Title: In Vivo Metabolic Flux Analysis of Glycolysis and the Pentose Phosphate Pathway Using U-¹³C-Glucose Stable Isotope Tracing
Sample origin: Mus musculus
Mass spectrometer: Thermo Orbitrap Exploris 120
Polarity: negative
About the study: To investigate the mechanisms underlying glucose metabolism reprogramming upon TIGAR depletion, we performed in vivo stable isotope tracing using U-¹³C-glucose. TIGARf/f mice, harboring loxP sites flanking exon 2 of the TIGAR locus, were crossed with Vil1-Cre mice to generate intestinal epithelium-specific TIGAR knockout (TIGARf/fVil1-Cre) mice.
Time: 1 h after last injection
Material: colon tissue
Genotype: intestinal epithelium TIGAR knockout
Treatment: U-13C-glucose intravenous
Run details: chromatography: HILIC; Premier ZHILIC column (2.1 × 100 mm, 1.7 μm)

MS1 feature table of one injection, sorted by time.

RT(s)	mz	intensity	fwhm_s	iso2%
361	264.4739	8.7e5	3	-
361	607.9246	6.8e5	4	-
361	408.0116	5.7e5	4	-
361	147.0299	4.7e5	2	-
361	1036.9535	4.1e5	3	-
361	346.0557	3.3e5	4	-
361	128.0354	3.0e5	5	-
361	174.9925	2.9e5	2	-
361	1035.4550	2.5e5	3	-
361	545.9679	2.4e5	2	-
361	370.9338	2.2e5	3	-
361	789.4451	7.3e5	4	-
361	528.4579	3.9e5	4	-
361	209.1547	3.4e5	3	-
361	280.9493	2.6e5	3	-
362	781.4560	1.2e6	4	-
362	518.4763	5.7e5	4	-
362	165.0405	1.8e6	5	-
362	915.2400	3.6e5	2	-
362	394.9007	3.5e5	3	-
362	1036.4560	2.6e5	1	-
362	482.9611	2.2e5	4	-
362	529.9549	2.1e5	4	-
362	528.9590	5.4e5	4	-
362	466.0020	3.0e5	4	-
362	798.9310	2.6e5	4	-
362	1035.9547	6.8e5	4	-
362	196.8948	6.8e5	5	-
362	203.0231	3.4e5	5	-
362	782.9575	3.0e5	4	-
362	218.0064	2.4e5	5	-
362	528.9739	2.2e5	8	-
363	543.9446	9.4e5	5	-
363	711.0221	2.5e5	5	-
363	1045.9425	2.0e5	2	-
363	254.9816	3.4e5	2	-
363	609.9607	2.7e5	4	-
363	800.4343	2.4e5	5	-
364	527.9703	1.7e6	9	-
364	625.9346	3.9e5	4	-
364	116.9286	1.1e6	2	-
364	766.0181	2.2e5	2	-
365	561.0084	3.1e5	2	-
365	272.8832	2.8e5	9	-
365	788.0003	2.8e5	2	-
365	178.8842	2.6e5	4	-
365	274.8722	2.6e5	4	-
365	579.0191	2.4e5	2	-
365	313.0041	2.0e5	5	-
365	196.8949	1.3e6	5	-
365	89.0244	8.3e5	13	-
365	336.9999	6.3e5	3	-
365	112.0121	5.8e5	6	-
365	318.9893	4.0e5	3	-
365	436.9250	3.6e5	2	-
365	393.4902	2.0e5	2	-
365	282.9531	2.5e5	3	-
365	541.0340	2.1e5	2	-
365	96.9696	2.0e6	2	-
365	192.0231	1.7e6	7	-
365	241.0595	1.2e6	4	-
365	448.0254	7.1e5	2	-
365	501.0894	2.4e5	2	-
365	468.9611	2.4e5	2	-
366	164.9050	2.6e5	4	-
366	285.9107	2.3e5	4	-
366	341.0254	2.0e5	2	-
366	287.9211	8.2e5	3	-
366	373.9886	3.8e5	2	-
366	362.8882	2.2e5	3	-
366	187.9957	1.5e6	2	-
366	134.0176	1.3e6	6	-
366	226.9419	1.1e6	4	4
366	306.0766	5.8e5	10	-
366	370.9786	5.6e5	2	-
366	195.9058	4.5e5	10	-
366	402.0806	4.0e5	2	-
366	229.9519	3.0e5	4	-
366	117.0104	2.1e5	3	-
367	173.0092	1.1e6	3	-
367	480.0930	4.9e5	3	-
367	136.8917	2.0e5	14	-
367	275.0885	1.0e6	2	11
367	244.9524	3.2e5	4	-
367	134.8947	5.4e5	5	-
368	621.0375	5.3e5	3	-
368	275.0174	2.8e5	3	-
368	503.0920	2.5e5	2	-
368	168.0302	2.9e5	1	-
368	236.9880	2.9e5	9	-
368	417.0243	3.9e5	2	-
368	179.0561	3.7e5	6	-
369	168.0302	6.0e5	2	-
369	113.0155	5.1e5	4	-
369	475.0607	4.5e5	2	11
369	336.0161	4.4e5	2	-
369	227.0674	2.4e5	2	-
369	130.9986	2.4e5	8	-
369	388.9930	1.1e6	3	3
369	87.0087	1.1e6	3	-
369	134.8947	5.4e5	1	-
369	155.0462	2.9e5	2	-
369	132.0303	2.8e5	4	-
369	311.0498	2.8e5	2	-
369	303.0835	2.1e5	5	-
370	173.0092	1.5e6	4	-
370	134.0176	1.2e6	3	-
370	285.0729	4.3e5	2	-
370	423.9930	4.8e5	3	-
370	87.0087	1.1e6	1	-
370	229.0466	9.5e5	2	-
370	247.0572	3.5e5	3	-
371	116.9286	1.9e6	7	-
371	338.0665	1.1e6	2	-
371	113.0155	6.6e5	2	-
371	318.0944	2.3e5	3	-
371	141.0170	3.8e5	5	-
371	650.1557	2.0e5	2	-
371	87.0088	1.2e6	3	-
371	386.0334	3.8e5	2	-
372	116.9286	1.9e6	3	-
372	173.0092	1.6e6	2	-
372	134.8947	5.8e5	2	-
372	130.9986	3.2e5	2	-
372	154.9474	3.8e5	6	-
372	116.9286	1.8e6	2	-
372	96.9696	8.2e5	5	-
372	134.0472	4.6e5	3	-
373	129.0194	9.6e5	9	-
373	134.8947	5.1e5	10	-
373	141.0170	4.1e5	8	-
373	130.9986	3.1e5	1	-
373	87.0087	1.5e6	2	-
373	112.0517	7.0e5	4	-
373	82.4525	2.3e5	1	-
374	261.0729	8.7e5	2	-
374	388.0651	2.2e5	3	-
374	114.0188	3.0e5	6	-
374	195.0331	2.9e5	19	-
374	275.0885	2.2e5	2	-
374	173.0092	2.0e6	3	-
374	85.0295	7.9e5	9	-
374	764.0502	1.1e6	2	9
374	129.0194	1.1e6	5	-
374	130.9986	4.5e5	5	-
374	780.0242	4.4e5	2	11
374	293.9971	3.5e5	11	65
374	840.0436	2.1e5	3	-
375	113.0155	8.5e5	3	-
375	184.9857	7.8e5	1	-
375	82.4525	3.9e5	2	-
375	337.0405	3.2e5	11	9
375	88.0121	2.2e5	6	-
375	385.0071	2.1e5	7	-
375	88.0404	2.2e5	4	-
375	623.4994	3.5e5	3	-
375	191.0140	2.6e5	4	-
375	184.9547	5.1e5	2	-
376	284.9110	6.7e5	5	-
376	512.9244	2.0e5	3	-
376	493.9459	1.3e6	3	-
376	115.0037	1.2e6	2	-
376	486.9748	6.5e5	4	-
376	988.8993	4.1e5	2	27
376	524.9176	3.6e5	3	-
376	586.9337	2.9e5	4	-
376	501.9348	2.4e5	3	-
376	542.8994	2.3e5	5	-
376	526.9127	2.2e5	4	-
376	747.9173	2.2e5	2	-
377	504.9434	1.7e6	4	7
377	251.9617	9.2e5	3	-
377	520.9174	8.5e5	4	8
377	111.0200	7.4e5	3	107
377	96.9601	7.4e5	6	-
377	112.0517	6.6e5	2	-
377	746.9173	4.2e5	2	-
377	580.9291	3.0e5	3	-
377	410.9139	2.7e5	3	-
377	546.8652	2.5e5	2	-
377	582.8866	2.4e5	2	-
377	754.9066	2.3e5	2	-
377	542.9280	1.4e6	3	6
377	392.9034	6.2e5	4	14
377	487.9780	5.8e5	3	18
377	966.9294	5.2e5	2	17
377	504.9312	3.9e5	3	-
377	526.9251	2.5e5	4	-
377	602.9078	2.5e5	5	-
377	287.9211	2.2e5	4	-
377	765.8965	2.2e5	2	-
377	184.9548	6.3e5	5	-
378	89.0244	6.0e5	1	-
378	836.9729	4.6e5	2	-
378	323.0287	2.0e5	4	-
378	196.8949	1.5e6	2	-
378	112.0517	6.8e5	4	-
378	294.9934	1.2e6	12	-
378	428.9675	3.8e5	2	-
378	858.9421	2.8e5	2	22
378	452.9297	1.5e6	2	-
378	113.0155	9.8e5	2	-
378	178.8843	6.7e5	1	-
378	450.9720	6.4e5	2	-
378	174.0125	5.0e5	14	-
378	538.9974	2.4e5	2	-
379	130.9986	4.6e5	3	-
379	325.5196	1.3e6	4	-
379	390.9604	6.5e5	3	-
379	728.9990	5.1e5	2	-
379	134.0473	4.5e5	8	-
379	140.9650	4.2e5	7	-
379	273.0382	3.3e5	3	-
379	156.9363	3.1e5	1	-
379	744.9726	2.8e5	2	-
379	374.9863	1.4e6	3	-
379	197.8950	5.2e5	2	-
379	179.0561	3.5e5	10	-
379	372.9270	2.2e5	2	-
380	194.0298	1.0e6	22	-
380	520.9868	6.1e5	2	12
380	114.0188	3.3e5	7	-
380	178.8843	1.4e6	2	-
380	116.9286	1.4e6	8	-
380	96.9696	7.0e5	7	-
380	273.0018	4.5e5	3	22
380	674.0287	4.1e5	4	-
380	194.9004	2.7e5	3	-
380	267.8998	2.1e5	3	-
380	269.9105	6.2e5	3	-
380	180.9000	2.1e5	3	-
380	151.9746	3.3e5	3	-
380	248.8898	2.6e5	3	-
380	376.9137	2.4e5	2	16
381	148.9646	1.1e6	3	-
381	169.9852	1.1e6	3	-
381	156.9364	7.7e5	2	-
381	197.8950	5.9e5	2	-
381	334.9576	3.8e5	2	12
381	344.8777	3.7e5	3	-
381	244.9525	3.5e5	3	-
381	229.9519	3.1e5	3	-
381	226.9419	1.1e6	3	6
381	134.0176	5.5e5	3	-
381	89.0244	6.3e5	7	-
381	112.0517	6.0e5	1	-
381	230.1510	3.6e5	5	-
382	115.0037	1.2e6	4	-
382	173.0092	2.1e6	2	-
382	463.9990	7.4e5	3	-
382	141.0170	4.0e5	2	-
382	463.9866	2.8e5	3	-
382	134.0472	3.7e5	12	-
382	191.0144	2.6e5	15	-
382	372.9707	2.5e5	8	-
382	275.0174	2.3e5	6	-
383	479.9731	3.1e5	4	-
383	114.0188	3.0e5	2	-
383	117.9287	2.6e5	7	-
383	116.9286	1.8e6	3	-
383	115.0037	1.4e6	3	-
383	134.8947	4.4e5	4	-
383	154.9474	3.6e5	4	-
384	116.9286	1.7e6	2	-
384	135.0210	2.5e5	7	-
384	236.9880	2.5e5	4	-
385	254.9817	7.2e5	3	6
385	689.0464	4.7e5	3	50
385	705.0203	2.8e5	4	42
385	114.0188	2.3e5	2	-
385	173.0092	1.9e6	3	-
386	554.1232	3.0e5	3	-
386	88.0404	2.1e5	1	-
386	668.5640	2.2e5	3	-
386	87.0087	1.5e6	11	-
387	113.0155	9.2e5	9	-
387	115.0037	9.1e5	4	-
387	711.0697	3.7e5	6	-
387	179.0561	3.5e5	18	-
387	168.9894	3.2e5	17	-
387	651.0950	3.1e5	3	-
387	670.0612	7.3e5	6	14
387	130.9986	4.6e5	10	-
387	195.0331	3.0e5	5	-
387	191.0254	3.0e5	23	-
387	363.9916	2.9e5	4	-
387	74.1187	2.4e5	6	-
387	334.0263	8.0e5	5	-
387	112.0516	6.8e5	3	-
388	333.0286	1.5e6	5	-
388	306.0667	1.2e6	4	-
388	296.0634	5.8e5	3	-
388	306.0766	1.6e6	5	10
388	338.0487	1.2e6	4	12
388	306.5736	6.3e5	4	-
388	361.9962	6.1e5	5	-
388	254.0782	5.8e5	4	-
388	130.0227	2.6e5	21	-
388	135.0209	2.2e5	1	-
388	402.9949	1.6e6	3	5
388	201.0710	3.1e5	5	-
388	323.0287	2.4e5	3	-
388	306.0574	2.2e5	4	-
388	482.1020	2.2e5	4	-
389	306.0718	1.3e6	3	-
389	584.0437	1.3e6	4	-
389	129.0193	1.1e6	1	-
389	128.0353	7.0e5	5	-
389	191.0233	5.5e5	3	-
389	273.0922	4.0e5	3	-
389	143.0462	3.1e5	4	-
389	202.0788	9.0e5	7	-
389	85.0295	8.4e5	6	-
389	203.0866	5.6e5	7	-
389	286.0504	5.2e5	4	-
389	205.0354	2.8e5	5	-
389	191.0151	2.9e5	7	-
389	88.0404	2.5e5	4	-
390	129.0194	9.0e5	1	-
390	203.0496	3.6e5	4	-
390	112.0517	7.6e5	4	-
390	649.1014	1.1e6	8	20
391	116.9286	2.0e6	2	-
391	129.0194	7.8e5	4	-
391	639.1396	2.7e5	3	14
391	655.1096	4.3e5	3	-
391	671.0840	3.3e5	4	17
391	236.9880	3.1e5	4	-
391	131.0826	4.6e5	2	-
391	134.8947	4.6e5	3	-
392	426.0222	2.3e5	20	-
393	115.0037	1.4e6	20	-
393	131.0826	5.9e5	6	-
393	173.1044	1.3e6	9	-
393	78.9590	3.2e5	5	-
393	255.1075	2.8e5	9	-
393	135.0210	2.7e5	22	-
394	195.9058	7.1e5	3	-
394	112.0517	5.6e5	34	-
395	96.9696	3.4e5	5	-
395	134.0472	2.8e5	12	-
395	134.8947	4.5e5	7	-
397	172.9579	6.6e5	5	-
397	96.9696	3.0e5	2	-
397	176.8953	2.4e5	8	-
398	78.9590	2.7e5	2	-
398	117.9287	3.6e5	8	-
399	134.8947	4.3e5	1	-
400	134.8947	4.1e5	4	-
400	154.9474	1.1e6	6	-
400	78.9590	2.8e5	4	-
401	201.0255	1.1e6	8	-
401	168.9894	2.2e5	2	-
402	112.9373	3.3e5	2	-
402	117.9287	4.0e5	2	-
402	179.0561	2.6e5	6	-
403	154.9474	1.1e6	1	-
403	172.9579	6.9e5	7	-
403	173.1044	3.8e5	3	-
403	117.9287	3.8e5	4	-
403	96.9696	2.9e5	1	-
404	154.9474	1.1e6	3	-
404	172.9579	6.9e5	4	-
405	166.9838	3.6e5	40	-
405	96.9696	2.5e5	1	-
405	176.8952	2.2e5	1	-
405	87.0087	2.8e5	3	-
405	168.9894	2.7e5	7	-
406	227.1014	3.8e5	16	-
406	78.9590	3.1e5	4	-
407	201.0255	9.5e5	1	-
407	287.1099	2.3e5	11	-
407	145.0983	2.0e6	8	-
407	78.9590	3.9e5	1	-
407	85.0295	2.8e5	17	-
407	89.0244	5.3e5	7	-
407	519.9333	4.3e5	5	7
408	503.9596	8.3e5	5	-
408	563.9679	5.9e5	5	11
408	173.0091	4.1e5	2	-
408	402.0109	3.8e5	5	-
408	87.0087	3.4e5	4	-
408	251.4697	3.3e5	5	-
408	112.0122	3.3e5	6	-
408	650.0523	2.9e5	4	14
408	71.0139	2.6e5	6	-
408	134.8947	3.7e5	3	-
408	179.0561	2.7e5	11	-
408	541.9153	2.2e5	6	-
408	96.9696	3.0e5	4	-
408	525.9412	2.6e5	5	-
409	201.0255	1.0e6	2	-
409	173.0092	3.3e5	3	-
409	134.0472	2.6e5	5	-
409	585.9498	2.1e5	6	-
409	78.9590	3.9e5	4	-
409	176.8953	2.5e5	8	-
409	195.9058	8.6e5	16	-
410	96.9696	2.7e5	2	-
411	195.9058	8.5e5	13	-
